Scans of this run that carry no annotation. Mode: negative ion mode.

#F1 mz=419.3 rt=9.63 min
346.3 999

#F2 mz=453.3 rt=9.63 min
407.3 999
389.3 549
408.3 545
390.3 281
125.1 169
255.2 164

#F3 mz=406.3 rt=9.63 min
389.3 999
390.3 417

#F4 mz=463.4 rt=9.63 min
363.3 999
371.1 389

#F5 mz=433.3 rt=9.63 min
346.3 999
347.3 319

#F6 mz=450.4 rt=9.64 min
363.2 999
364.2 666
433.3 325
434.3 255
365.2 247
362.6 177
435.3 173
387.3 164
277.2 156

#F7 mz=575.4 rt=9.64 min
575.4 999
333.2 782
126.9 273
241.2 264
334.2 177
239.2 166
240.2 72
573.4 68
242.2 67
227.2 65
321.2 61
335.2 37
389.8 28
575.3 26
208.8 25

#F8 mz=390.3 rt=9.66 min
295.3 999
329.3 819

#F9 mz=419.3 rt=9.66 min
126.9 999

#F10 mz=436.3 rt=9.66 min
339.3 999
113.0 739

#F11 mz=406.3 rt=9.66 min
389.3 999
151.0 368

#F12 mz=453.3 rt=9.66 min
407.3 999
389.2 569
126.9 410
408.3 261
366.2 236
409.3 188

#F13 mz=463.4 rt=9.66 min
364.3 999
405.3 843

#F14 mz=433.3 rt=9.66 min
346.3 999

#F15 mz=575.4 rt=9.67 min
575.4 999
333.2 685
126.9 500
241.2 500
239.2 285
240.2 125
334.2 117
573.4 104
227.2 83
321.2 70
242.2 61
347.2 49
389.3 44
319.2 40
178.9 38

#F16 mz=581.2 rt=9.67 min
126.9 999

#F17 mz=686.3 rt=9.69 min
312.3 999
641.6 836
126.9 713
476.3 370
642.6 267
540.3 223
113.0 163
134.9 151

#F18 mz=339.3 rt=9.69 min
339.3 999
295.3 49

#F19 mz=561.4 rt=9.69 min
561.4 999
227.2 971
241.2 736
333.2 224
319.2 155
228.2 142
242.2 78
126.9 46
501.4 45
334.2 41
320.2 40
213.2 34

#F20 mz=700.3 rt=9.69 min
312.3 999
641.6 276
313.3 174
126.9 155
516.3 138
456.3 103
496.3 101
476.3 96
477.3 65
265.0 64
642.6 58
281.2 48
517.3 48
540.3 48
457.3 39
305.0 38
497.3 35
436.3 33
481.2 30

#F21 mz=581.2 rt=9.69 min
126.9 999
187.9 40

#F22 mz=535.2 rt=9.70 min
473.4 999
474.4 688
126.9 571
475.4 255
116.9 73
533.3 63
291.2 50

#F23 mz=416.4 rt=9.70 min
255.2 999

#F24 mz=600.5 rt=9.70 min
126.9 999
600.5 735
269.2 291
295.3 193
270.3 157
535.4 145
227.2 94
600.4 76

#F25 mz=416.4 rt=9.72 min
255.2 999
126.9 960

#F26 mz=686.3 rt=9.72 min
312.3 999
126.9 859
313.3 257
641.6 212
516.3 152
496.3 146
134.9 134
477.3 131
642.6 125
456.3 116

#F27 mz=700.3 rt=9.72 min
312.3 999
313.3 194
641.6 186
496.3 147
476.3 130
456.3 96
126.9 91
516.3 81
642.6 79
497.3 59
314.3 45
305.0 42
265.0 36
517.3 34

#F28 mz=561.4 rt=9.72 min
561.4 999
241.2 667
227.2 663
333.2 145
319.2 113
319.2 113
116.9 95
242.2 94
228.2 79
320.2 59
236.1 36
126.9 33
255.2 32

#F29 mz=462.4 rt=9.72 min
387.3 999
443.4 823

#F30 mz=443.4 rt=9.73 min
113.0 999
223.0 949

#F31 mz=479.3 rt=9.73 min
166.1 999

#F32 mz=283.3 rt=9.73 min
283.3 999
235.1 33

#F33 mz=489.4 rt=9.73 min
116.9 999
126.9 873
489.4 359

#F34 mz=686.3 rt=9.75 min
312.3 999
126.9 893
476.3 390
641.6 365
313.3 207
642.6 201
497.3 158
499.4 155
457.3 152
516.3 149
540.3 144
456.3 141
584.3 126
540.0 121
283.0 118
315.2 115
517.3 115
233.8 106

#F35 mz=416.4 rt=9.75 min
126.9 999
357.3 705

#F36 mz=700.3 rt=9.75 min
312.3 999
313.3 215
476.3 195
496.3 151
641.6 149
516.3 146
126.9 109
456.3 65
497.3 61
477.3 47
305.0 46
540.3 39
642.6 37
517.3 34

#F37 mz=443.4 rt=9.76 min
223.0 999
113.0 685
372.3 401
365.2 382
126.9 372

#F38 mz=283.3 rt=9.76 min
283.3 999
282.3 59

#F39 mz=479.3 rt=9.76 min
166.1 999
184.1 295

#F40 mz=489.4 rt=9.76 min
389.3 999

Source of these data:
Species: Asparagopsis taxiformis
Instrument: Bruker timsTOF
Material: gametophyte thalli
Time: Summer
Sampling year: 2023
Run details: site: Shikmona; month: 6
Study: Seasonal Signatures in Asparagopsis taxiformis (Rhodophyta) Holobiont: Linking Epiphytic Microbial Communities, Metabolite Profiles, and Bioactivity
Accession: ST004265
